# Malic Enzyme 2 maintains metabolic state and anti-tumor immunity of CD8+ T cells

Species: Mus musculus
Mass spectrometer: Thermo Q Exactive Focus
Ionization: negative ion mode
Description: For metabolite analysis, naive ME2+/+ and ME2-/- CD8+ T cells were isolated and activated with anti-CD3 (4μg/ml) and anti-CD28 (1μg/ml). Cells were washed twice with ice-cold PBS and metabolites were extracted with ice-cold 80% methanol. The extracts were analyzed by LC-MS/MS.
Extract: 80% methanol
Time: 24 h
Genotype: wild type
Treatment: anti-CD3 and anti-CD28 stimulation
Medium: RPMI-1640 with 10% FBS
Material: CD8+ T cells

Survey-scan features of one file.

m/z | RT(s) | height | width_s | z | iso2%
94.981 | 5 | 9.5e6 | 5 | - | -
94.981 | 7 | 1.0e7 | 4 | - | -
119.017 | 7 | 5.1e6 | 21 | - | -
94.981 | 10 | 9.5e6 | 13 | - | -
76.970 | 10 | 2.4e6 | 33 | - | -
94.981 | 28 | 7.7e6 | 4 | - | -
94.981 | 33 | 8.7e6 | 5 | - | -
94.981 | 36 | 9.0e6 | 10 | - | -
94.981 | 44 | 8.6e6 | 11 | - | -
94.981 | 53 | 8.1e6 | 3 | - | -
94.981 | 59 | 8.4e6 | 9 | - | -
119.017 | 59 | 4.0e6 | 4 | - | -
94.981 | 62 | 8.2e6 | 10 | - | -
119.017 | 82 | 4.0e6 | 14 | - | -
94.981 | 83 | 7.2e6 | 5 | - | -
94.981 | 86 | 7.7e6 | 9 | - | -
119.017 | 88 | 4.0e6 | 11 | - | -
94.981 | 90 | 7.1e6 | 5 | - | -
94.981 | 93 | 7.2e6 | 6 | - | -
119.017 | 96 | 3.3e6 | 6 | - | -
94.981 | 98 | 6.8e6 | 7 | - | -
119.017 | 104 | 3.7e6 | 6 | - | -
119.017 | 109 | 3.6e6 | 12 | - | -
94.981 | 109 | 7.3e6 | 10 | - | -
146.966 | 109 | 2.6e6 | 57 | - | -
94.981 | 119 | 6.9e6 | 13 | - | -
119.017 | 119 | 3.7e6 | 16 | - | -
146.966 | 119 | 2.5e6 | 5 | - | -
293.180 | 123 | 1.2e7 | 6 | 1 | 6
265.149 | 124 | 4.4e8 | 6 | 1 | 4
553.286 | 124 | 3.3e6 | 6 | 1 | 11
339.201 | 125 | 2.1e7 | 6 | 1 | 5
266.148 | 125 | 2.8e6 | 9 | - | -
325.185 | 126 | 2.9e7 | 6 | 1 | 5
311.169 | 127 | 3.6e7 | 6 | 1 | 5
297.154 | 127 | 9.3e6 | 6 | 1 | 4
94.981 | 127 | 6.2e6 | 6 | - | -
114.937 | 129 | 1.7e7 | 4 | 1 | 42
321.175 | 131 | 9.4e6 | 5 | 1 | 6
114.937 | 132 | 1.6e7 | 7 | - | -
119.017 | 133 | 3.3e6 | 14 | - | -
94.981 | 134 | 6.6e6 | 9 | - | -
126.905 | 134 | 3.6e6 | 7 | - | -
141.017 | 134 | 3.3e6 | 13 | - | -
118.904 | 137 | 3.5e6 | 6 | 1 | 37
116.907 | 137 | 3.4e6 | 6 | - | -
371.060 | 139 | 3.8e6 | 5 | 1 | 5
114.937 | 143 | 7.3e6 | 6 | - | -
491.343 | 144 | 3.4e6 | 7 | 1 | 12
327.234 | 145 | 3.1e6 | 6 | 1 | 3
331.265 | 147 | 7.6e6 | 5 | 1 | 3
94.981 | 147 | 5.6e6 | 5 | - | -
303.234 | 148 | 1.0e7 | 6 | 1 | 3
305.249 | 148 | 3.4e6 | 5 | 1 | -
119.017 | 148 | 3.3e6 | 5 | - | -
329.249 | 148 | 3.0e6 | 6 | 1 | -
283.265 | 149 | 1.2e8 | 5 | 1 | 2
205.160 | 149 | 3.5e7 | 5 | 1 | -
281.249 | 149 | 3.2e7 | 5 | 1 | 2
333.229 | 149 | 4.2e6 | 5 | 1 | 6
269.249 | 150 | 2.7e6 | 5 | 1 | -
543.298 | 151 | 2.6e7 | 8 | 1 | 7
242.177 | 151 | 1.9e7 | 5 | 1 | -
279.234 | 151 | 1.2e7 | 5 | 1 | -
157.124 | 151 | 4.6e6 | 6 | 1 | -
255.234 | 152 | 2.3e8 | 5 | 1 | 1
211.134 | 152 | 3.1e6 | 8 | 1 | -
374.246 | 153 | 1.2e7 | 6 | 1 | 2
253.218 | 153 | 4.7e6 | 5 | 1 | 14
241.218 | 153 | 4.7e6 | 5 | 1 | -
223.029 | 154 | 7.3e7 | 5 | 1 | 10
239.060 | 154 | 5.6e7 | 6 | 1 | 9
224.028 | 154 | 1.1e7 | 6 | 1 | 7
240.060 | 154 | 8.4e6 | 6 | 1 | 7
146.966 | 154 | 4.6e6 | 4 | - | -
350.126 | 154 | 3.2e6 | 21 | 1 | -
227.202 | 155 | 1.6e7 | 5 | 1 | 1
473.219 | 157 | 1.7e7 | 6 | 1 | 5
94.981 | 158 | 5.0e6 | 13 | - | -
114.937 | 158 | 4.3e6 | 5 | - | -
141.017 | 158 | 3.4e6 | 15 | - | -
119.017 | 160 | 2.8e6 | 23 | - | -
199.171 | 161 | 5.9e6 | 5 | 1 | -
114.937 | 163 | 4.6e6 | 5 | 1 | 45
126.905 | 164 | 2.8e6 | 6 | - | -
353.050 | 166 | 2.1e7 | 5 | 1 | 4
106.041 | 167 | 4.5e6 | 4 | - | -
223.029 | 169 | 3.0e7 | 5 | - | -
126.905 | 169 | 2.5e6 | 3 | - | -
146.966 | 171 | 4.6e6 | 5 | - | -
141.017 | 172 | 3.2e6 | 10 | - | -
126.905 | 172 | 2.4e6 | 17 | - | -
157.124 | 173 | 4.1e6 | 11 | 1 | -
192.049 | 176 | 2.5e7 | 4 | 1 | 5
114.937 | 176 | 3.2e6 | 5 | - | -
333.092 | 177 | 1.4e7 | 7 | 1 | 4
289.102 | 177 | 7.1e6 | 7 | 1 | 5
498.291 | 179 | 9.6e6 | 4 | 1 | 4
114.937 | 179 | 3.2e6 | 33 | - | -
223.029 | 181 | 3.4e7 | 13 | - | -
